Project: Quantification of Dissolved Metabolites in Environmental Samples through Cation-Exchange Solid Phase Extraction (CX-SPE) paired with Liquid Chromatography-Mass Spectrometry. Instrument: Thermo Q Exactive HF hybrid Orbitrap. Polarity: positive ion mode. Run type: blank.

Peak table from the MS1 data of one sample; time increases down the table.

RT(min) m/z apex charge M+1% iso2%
7.58 641.145 3.3e4 - - -
7.58 170.118 2.6e4 - - -
7.58 437.612 2.5e4 - - -
7.58 106.066 2.4e4 - - -
7.58 113.046 2.4e4 - - -
7.58 233.915 2.3e4 - - -
7.58 421.049 2.2e4 - - -
7.58 149.060 2.2e4 - - -
7.58 70.041 2.2e4 - - -
7.58 211.867 2.0e4 - - -
7.58 187.121 2.0e4 - - -
7.58 141.963 1.9e4 - - -
7.60 100.937 1.1e5 - - -
7.60 112.062 5.6e4 - - -
7.60 105.074 4.9e4 - - -
7.60 475.143 4.5e4 - - -
7.60 202.993 3.7e4 - - -
7.60 120.081 3.3e4 - - -
7.60 394.189 1.9e4 - - -
7.60 108.045 1.8e4 - - -
7.60 103.956 1.8e4 - - -
7.60 108.927 1.7e4 - - -
7.61 115.948 1.3e5 - - -
7.61 550.709 6.1e4 - - -
7.61 96.056 5.8e4 - - -
7.61 579.688 4.4e4 - - -
7.61 106.948 4.0e4 - - -
7.61 154.086 2.7e4 - - -
7.61 98.097 2.7e4 - - -
7.61 174.055 2.6e4 - - -
7.61 235.913 2.5e4 - - -
7.61 84.081 2.4e4 - - -
7.61 536.166 1.8e4 - - -
7.63 165.988 1.3e5 - - -
7.63 656.253 1.1e5 1 38 -
7.63 489.045 9.0e4 - - -
7.63 282.030 6.8e4 - - -
7.63 181.646 4.9e4 - - -
7.63 180.380 4.8e4 - - -
7.63 181.192 4.4e4 - - -
7.63 252.138 4.0e4 - - -
7.63 340.619 3.9e4 - - -
7.63 391.190 3.2e4 - - -
7.63 474.646 3.2e4 - - -
7.63 216.067 2.9e4 - - -
7.63 275.278 2.9e4 - - -
7.63 144.081 2.6e4 - - -
7.63 134.096 2.4e4 - - -
7.63 169.097 2.4e4 - - -
7.63 124.039 2.2e4 - - -
7.63 397.398 2.2e4 - - -
7.63 167.107 1.7e4 - - -
7.63 161.096 1.6e4 - - -
7.64 136.994 5.2e4 - - -
7.64 135.011 3.9e4 - - -
7.64 215.088 2.9e4 - - -
7.64 195.113 2.5e4 - - -
7.64 392.671 2.4e4 - - -
7.64 512.504 2.3e4 - - -
7.64 313.144 2.3e4 - - -
7.64 109.102 2.1e4 - - -
7.64 86.097 1.9e4 - - -
7.64 452.322 1.8e4 - - -
7.64 506.040 1.7e4 - - -
7.66 104.969 4.8e4 - - -
7.66 298.176 2.1e4 - - -
7.66 89.108 2.0e4 - - -
7.67 140.959 2.6e4 - - -
7.67 280.121 2.4e4 - - -
7.67 89.060 2.2e4 - - -
7.69 105.045 1.1e5 - - -
7.69 579.277 3.5e4 - - -
7.69 281.150 2.7e4 - - -
7.69 680.995 2.6e4 - - -
7.69 217.089 2.5e4 - - -
7.69 134.118 2.1e4 - - -
7.69 444.167 2.1e4 - - -
7.69 173.092 2.1e4 - - -
7.69 143.118 1.9e4 - - -
7.71 136.022 5.1e4 - - -
7.71 613.246 4.6e4 - - -
7.71 158.081 3.4e4 - - -
7.71 235.913 2.8e4 - - -
7.71 150.091 2.3e4 - - -
7.71 127.062 2.2e4 - - -
7.71 159.031 2.1e4 - - -
7.71 366.211 1.9e4 - - -
7.72 580.687 3.1e4 - - -
7.74 105.045 1.0e5 - - -
7.74 214.126 5.4e4 - - -
7.74 245.150 2.5e4 - - -
7.74 283.166 1.8e4 - - -
7.74 172.097 1.4e4 - - -
7.75 126.078 4.3e4 - - -
7.75 453.190 2.9e4 - - -
7.75 382.201 2.7e4 - - -
7.75 224.100 2.4e4 - - -
7.75 714.212 2.4e4 - - -
7.75 158.118 2.0e4 - - -
7.75 150.113 2.0e4 - - -
7.75 217.107 1.8e4 - - -
7.75 164.136 1.8e4 - - -
7.75 166.086 1.7e4 - - -
7.75 126.086 1.7e4 - - -
7.75 316.188 1.6e4 - - -
7.75 179.064 1.5e4 - - -
7.77 166.975 7.6e4 - - -
7.77 163.050 4.8e4 - - -
7.77 154.050 2.9e4 - - -
7.77 251.223 2.7e4 - - -
7.77 227.139 2.6e4 - - -
7.77 430.021 2.5e4 - - -
7.77 412.993 2.1e4 - - -
7.77 140.071 2.0e4 - - -
7.77 137.071 2.0e4 - - -
7.77 168.066 1.9e4 - - -
7.77 540.535 1.8e4 - - -
7.77 211.866 1.5e4 - - -
7.77 220.169 1.4e4 - - -
7.79 578.275 8.8e4 - - -
7.79 136.062 5.5e4 - - -
7.79 187.144 2.0e4 - - -
7.79 117.103 1.9e4 - - -
7.79 475.297 1.9e4 - - -
7.79 219.047 1.8e4 - - -
7.79 149.060 1.7e4 - - -
7.79 152.118 1.6e4 - - -
7.79 170.129 1.5e4 - - -
7.79 381.109 1.5e4 - - -
7.80 176.139 3.1e4 - - -
7.80 456.156 3.0e4 - - -
7.80 349.994 2.6e4 - - -
7.80 237.076 2.5e4 - - -
7.80 82.945 2.4e4 - - -
7.80 189.020 1.9e4 - - -
7.80 152.071 1.9e4 - - -
7.80 564.259 1.8e4 - - -
7.80 401.207 1.7e4 - - -
7.80 371.229 1.7e4 - - -
7.82 369.102 2.0e4 - - -
7.82 379.172 1.9e4 - - -
7.82 158.097 1.8e4 - - -
7.82 244.118 1.8e4 - - -
7.83 153.102 1.9e4 - - -
7.83 110.080 1.5e4 - - -
7.85 166.059 2.4e4 - - -
7.85 358.162 2.3e4 - - -
7.85 318.301 1.7e4 - - -
7.86 399.347 3.0e4 - - -
7.86 76.076 1.6e4 - - -
7.86 136.971 1.5e4 - - -
7.88 127.074 1.3e5 - - -
7.88 135.044 2.2e4 - - -
7.88 89.060 1.8e4 - - -
7.88 312.144 1.4e4 - - -
7.90 427.155 2.3e4 - - -
7.90 115.095 1.7e4 - - -
7.90 170.118 1.7e4 - - -
7.91 155.054 6.1e4 - - -
7.91 220.133 1.9e4 - - -
7.91 108.056 1.8e4 - - -
7.91 244.134 1.5e4 - - -
7.91 351.991 1.4e4 - - -
7.91 207.124 1.4e4 - - -
7.93 229.199 1.8e4 - - -
7.93 77.039 1.5e4 - - -
7.95 166.108 3.5e4 - - -
7.95 148.112 2.1e4 - - -
7.95 243.150 2.0e4 - - -
7.95 659.287 1.8e4 - - -
7.95 403.234 1.6e4 - - -
7.95 225.123 1.5e4 - - -
7.95 170.097 1.5e4 - - -
7.95 115.123 1.4e4 - - -
7.96 141.034 3.8e4 - - -
7.96 133.064 3.3e4 - - -
7.98 295.058 2.3e4 - - -
7.98 411.261 2.2e4 - - -
7.98 563.080 2.0e4 - - -
7.98 313.143 1.9e4 - - -
7.98 153.066 1.9e4 - - -
7.98 167.118 1.8e4 - - -
7.98 214.180 1.4e4 - - -
7.98 163.087 1.4e4 - - -
7.99 134.118 1.6e4 - - -
8.01 143.118 1.8e4 - - -
8.01 121.076 1.7e4 - - -
8.01 155.082 1.7e4 - - -
8.01 166.086 1.7e4 - - -
8.01 266.173 1.7e4 - - -
8.01 105.034 1.5e4 - - -
8.01 167.045 1.5e4 - - -
8.02 170.027 2.4e4 - - -
8.02 280.121 1.9e4 - - -
8.02 422.203 1.5e4 - - -
8.04 105.045 1.0e5 - - -
8.04 227.200 2.8e4 - - -
8.04 551.211 2.6e4 - - -
8.04 523.233 2.0e4 - - -
8.04 103.956 1.9e4 - - -
8.04 67.030 1.8e4 - - -
8.04 434.039 1.7e4 - - -
8.04 207.124 1.6e4 - - -
8.05 174.055 3.0e4 - - -
8.05 112.040 3.0e4 - - -
8.05 317.171 2.1e4 - - -
8.05 184.108 1.6e4 - - -
8.05 297.160 1.5e4 - - -
8.07 121.040 2.6e4 - - -
8.07 128.071 2.2e4 - - -
8.07 124.040 2.2e4 - - -
8.07 150.092 1.7e4 - - -
8.07 412.993 1.4e4 - - -
8.09 114.055 1.9e4 - - -
8.09 250.941 1.9e4 - - -
8.09 104.107 1.6e4 - - -
8.09 234.185 1.5e4 - - -
8.10 315.301 1.8e4 - - -
8.12 547.073 4.6e4 - - -
8.12 124.898 3.7e4 - - -
8.12 211.294 2.7e4 - - -
8.12 212.900 2.6e4 - - -
8.12 176.092 1.9e4 - - -
8.12 366.211 1.9e4 - - -
8.12 131.126 1.8e4 - - -
8.13 549.071 5.7e4 - - -
8.13 335.986 5.1e4 - - -
8.13 337.983 4.6e4 - - -
8.13 497.119 3.7e4 - - -
8.13 126.895 3.6e4 - - -
8.13 354.051 2.2e4 - - -
8.13 212.258 2.2e4 - - -
8.13 526.097 2.0e4 - - -
8.13 397.398 1.9e4 - - -
8.13 140.071 1.4e4 - - -
8.13 179.118 1.4e4 - - -
8.15 145.986 2.7e4 - - -
8.15 134.118 1.8e4 - - -
8.15 82.049 1.7e4 - - -
8.15 394.190 1.7e4 - - -
8.16 616.264 2.2e4 - - -
8.16 82.053 1.7e4 - - -
8.16 121.076 1.7e4 - - -
8.16 159.031 1.5e4 - - -
8.18 496.221 2.1e4 - - -
8.18 312.041 1.7e4 - - -
8.20 372.961 2.0e4 - - -
8.20 176.139 1.7e4 - - -
8.21 133.063 3.0e4 - - -
8.21 164.136 1.8e4 - - -
8.21 422.203 1.7e4 - - -
8.21 318.300 1.6e4 - - -
8.21 226.211 1.6e4 - - -
8.23 512.504 1.6e4 - - -
8.23 103.956 1.4e4 - - -
8.24 140.034 2.3e4 - - -
8.24 189.074 1.8e4 - - -
8.24 227.175 1.7e4 - - -
8.24 202.180 1.6e4 - - -
8.26 278.903 2.3e4 - - -
8.26 427.155 2.2e4 - - -
8.26 218.936 1.8e4 - - -
8.26 256.264 1.7e4 - - -
8.27 138.055 6.6e4 - - -
8.27 313.143 2.6e4 - - -
8.27 379.172 2.2e4 - - -
8.27 316.188 1.5e4 - - -
8.27 397.580 1.4e4 - - -
8.32 133.063 3.1e4 - - -
8.34 239.150 1.4e5 - - -
8.34 215.104 1.3e5 - - -
8.34 160.108 1.2e5 - - -
8.34 217.109 1.1e5 - - -
8.34 157.134 1.1e5 - - -
8.34 96.081 1.0e5 - - -
8.34 245.151 9.8e4 - - -
8.34 226.108 8.9e4 - - -
8.34 247.167 8.1e4 - - -
8.34 185.129 7.6e4 - - -
8.34 299.161 7.4e4 - - -
8.34 130.061 7.1e4 - - -
8.34 289.177 6.4e4 - - -
8.34 319.055 6.1e4 - - -
8.34 279.158 5.8e4 - - -
8.35 76.076 1.7e4 - - -
8.35 92.071 1.6e4 - - -
8.37 561.082 2.4e4 - - -
8.37 120.081 2.4e4 - - -
8.37 369.102 2.3e4 - - -
8.37 335.158 2.2e4 - - -
8.37 462.143 2.2e4 - - -
8.37 536.166 1.7e4 - - -
8.38 105.045 9.3e4 - - -
8.38 474.145 6.9e4 - - -
8.38 524.216 4.6e4 - - -
8.38 112.062 4.6e4 - - -
8.38 159.031 2.1e4 - - -
8.38 89.060 1.7e4 - - -
8.38 616.264 1.7e4 - - -
8.40 406.203 3.5e4 - - -
8.40 579.278 3.0e4 - - -
8.40 144.081 2.9e4 - - -
8.40 237.076 2.7e4 - - -
8.40 411.261 2.3e4 - - -
8.40 148.112 2.2e4 - - -
8.40 227.197 1.9e4 - - -
8.40 351.991 1.9e4 - - -
8.41 97.051 2.5e4 - - -
8.41 229.199 2.4e4 - - -
8.41 580.687 2.4e4 - - -
8.41 714.211 2.2e4 - - -
8.41 401.248 2.2e4 - - -
8.41 226.211 2.0e4 - - -
8.41 563.080 1.9e4 - - -
8.43 447.159 1.4e5 1 18 -
8.43 106.053 5.5e4 - - -
8.43 138.969 2.4e4 - - -
8.43 150.091 1.9e4 - - -
8.43 164.136 1.8e4 - - -
8.43 170.165 1.7e4 - - -
8.43 551.210 1.7e4 - - -
8.43 266.173 1.6e4 - - -
8.43 244.134 1.5e4 - - -
8.45 140.057 2.4e4 - - -
8.45 590.064 2.2e4 - - -
8.45 172.110 1.7e4 - - -
8.45 172.097 1.5e4 - - -
8.48 126.078 3.5e4 - - -
8.48 98.985 2.2e4 - - -
8.49 461.139 1.1e5 - - -
8.49 275.104 2.2e4 - - -
8.49 438.179 2.2e4 - - -
8.49 315.301 2.0e4 - - -
8.49 108.081 1.7e4 - - -
8.49 496.221 1.6e4 - - -
8.49 331.201 1.5e4 - - -
8.51 105.045 9.7e4 - - -
8.51 272.144 8.9e4 - - -
8.51 474.646 3.0e4 - - -
8.51 372.961 2.7e4 - - -
8.51 136.971 2.3e4 - - -
8.51 142.123 2.2e4 - - -
8.51 76.076 2.0e4 - - -
8.51 304.176 2.0e4 - - -
8.51 188.128 1.9e4 - - -
8.51 115.095 1.8e4 - - -
8.51 176.140 1.7e4 - - -
8.52 580.687 3.1e4 - - -
8.52 722.509 2.5e4 - - -
8.52 358.162 2.3e4 - - -
8.52 154.086 2.0e4 - - -
8.52 456.156 2.0e4 - - -
8.52 406.056 1.7e4 - - -
8.52 182.081 1.4e4 - - -
8.52 218.211 1.4e4 - - -
8.54 77.039 1.7e4 - - -
8.54 532.721 1.7e4 - - -
8.55 170.118 2.4e4 - - -
8.55 170.096 2.2e4 - - -
8.55 427.155 2.0e4 - - -
8.55 96.058 1.9e4 - - -
8.57 222.113 6.4e4 - - -
8.57 162.113 2.4e4 - - -
8.57 227.200 2.4e4 - - -
8.57 141.066 2.1e4 - - -
8.57 181.097 2.0e4 - - -
8.57 252.025 1.9e4 - - -
8.57 136.076 1.9e4 - - -
8.57 452.321 1.7e4 - - -
8.57 298.176 1.7e4 - - -
8.57 157.134 1.6e4 - - -
8.58 128.071 2.2e4 - - -
8.58 318.301 1.7e4 - - -
8.60 340.619 3.4e4 - - -
8.60 218.936 2.3e4 - - -
8.60 207.124 1.9e4 - - -
8.60 144.081 1.5e4 - - -
8.62 410.375 1.8e4 - - -
8.62 256.264 1.8e4 - - -
8.62 336.147 1.7e4 - - -
8.62 297.160 1.5e4 - - -
8.62 189.074 1.5e4 - - -
8.62 109.102 1.4e4 - - -
8.63 506.040 1.8e4 - - -
8.63 140.107 1.5e4 - - -
8.65 105.045 9.3e4 - - -
8.65 212.900 3.1e4 - - -
8.65 227.175 2.2e4 - - -
8.65 100.040 2.2e4 - - -
8.65 153.066 1.6e4 - - -
8.66 469.704 1.9e4 - - -
8.68 113.035 7.5e4 - - -
8.68 144.102 7.1e4 - - -
8.68 453.012 2.5e4 - - -
8.68 233.915 1.8e4 - - -
8.68 226.108 1.8e4 - - -
8.68 141.102 1.7e4 - - -
8.68 98.097 1.7e4 - - -
8.68 217.107 1.7e4 - - -
8.68 212.324 1.6e4 - - -
